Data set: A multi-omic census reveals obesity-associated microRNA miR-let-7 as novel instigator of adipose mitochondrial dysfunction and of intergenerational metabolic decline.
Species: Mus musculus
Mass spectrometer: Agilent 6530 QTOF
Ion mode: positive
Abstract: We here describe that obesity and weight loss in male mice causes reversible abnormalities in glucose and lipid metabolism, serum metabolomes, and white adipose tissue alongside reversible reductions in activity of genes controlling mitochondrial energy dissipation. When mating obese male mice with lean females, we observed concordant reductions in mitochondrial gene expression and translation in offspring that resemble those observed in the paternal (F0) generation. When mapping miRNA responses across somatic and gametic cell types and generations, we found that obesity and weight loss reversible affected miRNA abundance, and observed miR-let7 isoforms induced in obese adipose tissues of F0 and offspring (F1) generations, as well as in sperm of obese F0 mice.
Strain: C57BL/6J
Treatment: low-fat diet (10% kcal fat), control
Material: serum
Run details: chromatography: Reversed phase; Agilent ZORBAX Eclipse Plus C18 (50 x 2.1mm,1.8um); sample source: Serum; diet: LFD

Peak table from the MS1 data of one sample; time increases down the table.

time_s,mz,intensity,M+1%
71,205.058,8.5e2,-
71,182.114,1.1e3,-
71,342.907,1.1e3,-
71,944.983,8.3e2,-
71,221.006,3.5e3,-
71,204.058,2.0e3,-
71,338.918,7.3e2,-
72,170.041,2.0e3,-
72,211.106,1.3e3,-
72,158.914,7.9e2,-
72,219.096,3.3e3,-
72,189.124,3.3e3,-
72,186.084,1.6e3,-
72,340.956,7.1e2,-
72,217.135,1.7e3,-
72,301.112,1.7e3,-
72,191.037,1.4e3,-
72,136.056,1.2e3,-
72,140.068,4.1e3,-
72,55.055,1.8e3,-
72,283.034,8.3e2,-
72,287.996,8.1e2,-
73,222.007,1.2e3,-
73,277.969,9.0e2,-
73,178.024,8.2e2,-
73,146.093,3.3e3,-
73,251.158,1.5e3,-
73,74.024,9.0e2,-
73,251.163,1.6e3,-
73,276.011,8.2e2,-
73,124.038,6.7e2,-
74,135.083,2.7e3,-
74,270.935,1.2e3,-
74,177.025,3.9e3,-
74,245.075,1.6e3,-
74,323.008,1.3e3,-
74,248.950,8.5e2,-
74,88.077,7.2e2,-
74,172.037,2.2e3,-
74,172.957,1.3e3,-
74,289.044,1.0e3,-
74,185.042,9.0e2,-
74,287.096,7.7e2,-
74,70.066,7.4e2,-
74,198.860,7.2e2,-
74,117.070,6.9e2,-
75,212.975,2.6e3,-
75,214.022,1.5e3,-
75,358.998,7.8e2,-
75,192.998,7.0e2,-
75,441.110,2.9e3,23
75,203.140,2.7e3,-
75,171.016,2.0e3,-
75,289.137,2.0e3,-
75,249.155,1.6e3,-
75,463.092,1.6e3,20
75,107.090,1.0e3,-
75,106.168,9.7e2,-
75,216.021,6.7e2,-
75,90.055,3.9e3,-
75,310.946,1.3e3,-
75,303.125,1.3e3,-
75,136.054,1.2e3,-
75,402.961,8.9e2,-
75,318.964,8.8e2,-
75,104.071,7.1e2,-
75,163.060,6.7e2,-
76,169.058,2.1e3,-
76,324.100,1.7e3,-
76,120.065,1.2e3,-
76,97.968,7.8e2,-
76,266.055,1.2e3,-
76,333.175,8.1e2,-
76,178.991,7.0e2,-
76,110.011,6.7e2,-
77,341.157,2.0e3,-
77,196.866,7.0e2,-
77,86.097,2.0e3,-
77,345.178,1.2e3,-
77,206.965,1.0e3,-
77,127.040,8.5e2,-
77,271.038,7.3e2,-
77,274.175,6.9e2,-
77,178.121,1.1e3,-
77,342.075,6.8e2,-
78,100.076,2.6e3,-
78,189.090,1.9e3,-
78,225.035,1.3e3,-
78,233.048,1.3e3,-
78,102.013,1.3e3,-
78,185.038,9.4e2,-
78,357.216,6.9e2,-
78,149.093,6.9e2,-
78,125.986,1.7e3,-
78,224.129,1.0e3,-
78,194.119,8.5e2,-
78,140.066,3.7e3,-
78,170.090,1.1e3,-
78,107.087,1.0e3,-
78,177.990,7.5e2,-
78,222.882,6.7e2,-
79,140.032,3.6e3,-
79,158.963,1.9e3,-
79,90.977,1.6e3,-
79,98.984,1.5e3,-
79,130.008,1.0e3,-
79,265.020,8.3e2,-
79,100.040,7.8e2,-
79,119.050,7.5e2,-
79,281.971,7.2e2,-
79,158.003,2.5e3,-
79,165.014,1.7e3,-
79,198.095,8.7e2,-
79,89.507,9.3e2,-
79,263.081,8.5e2,-
80,113.036,2.5e3,-
80,167.032,1.7e3,-
80,280.989,7.0e2,-
80,294.017,1.9e3,-
80,316.003,1.6e3,-
80,220.118,1.2e3,-
80,427.095,8.7e2,-
80,337.064,3.7e3,-
80,549.055,3.5e3,-
80,286.140,2.2e3,-
80,282.122,1.6e3,-
80,245.062,1.5e3,-
80,177.086,1.4e3,-
80,559.009,1.2e3,-
80,124.084,1.1e3,-
80,580.995,8.5e2,-
80,360.044,8.2e2,-
80,541.084,8.0e2,-
80,270.042,6.7e2,-
81,126.027,2.1e3,-
81,268.964,1.7e3,-
81,379.029,1.6e3,-
81,258.108,1.0e3,-
81,124.081,1.0e3,-
81,247.130,9.3e2,-
81,141.040,9.2e2,-
81,102.128,8.7e2,-
81,565.024,8.5e2,-
81,157.011,2.8e3,-
81,198.038,2.6e3,-
81,375.013,2.2e3,-
81,176.055,1.7e3,-
81,443.056,1.5e3,-
81,388.046,9.0e2,-
81,158.041,8.2e2,-
81,188.010,7.3e2,-
81,248.977,4.1e3,-
81,275.026,3.1e3,-
81,299.958,1.5e3,-
81,250.977,1.5e3,-
81,500.980,1.1e3,-
81,190.116,1.1e3,-
81,418.987,1.1e3,-
81,404.015,9.1e2,-
81,347.020,7.3e2,-
82,80.948,3.3e3,-
82,270.959,1.8e3,-
82,373.055,1.4e3,-
82,383.114,7.4e2,-
82,578.119,3.2e3,28
82,160.060,2.4e3,-
82,143.116,1.4e3,-
82,600.101,1.2e3,-
82,166.074,1.1e3,-
82,174.957,8.3e2,-
82,185.985,6.7e2,-
82,247.018,1.4e3,-
82,325.013,1.3e3,-
82,427.089,1.2e3,-
82,219.024,1.1e3,-
82,176.098,9.1e2,-
83,286.097,3.4e3,-
83,61.010,2.4e3,-
83,130.050,2.3e3,-
83,106.049,1.8e3,-
83,150.977,1.2e3,-
83,152.150,9.6e2,-
83,622.077,9.1e2,-
83,168.029,6.7e2,-
83,233.983,2.8e3,-
83,63.045,2.4e3,-
83,156.072,1.9e3,-
83,164.923,1.3e3,-
83,186.074,1.2e3,-
83,140.069,1.2e3,-
83,151.192,8.8e2,-
83,296.074,7.9e2,-
83,45.035,7.9e2,-
83,128.067,7.9e2,-
83,246.057,7.8e2,-
83,133.928,7.6e2,-
83,98.985,2.8e3,-
83,181.070,1.3e3,-
83,174.034,9.7e2,-
84,160.133,3.4e3,-
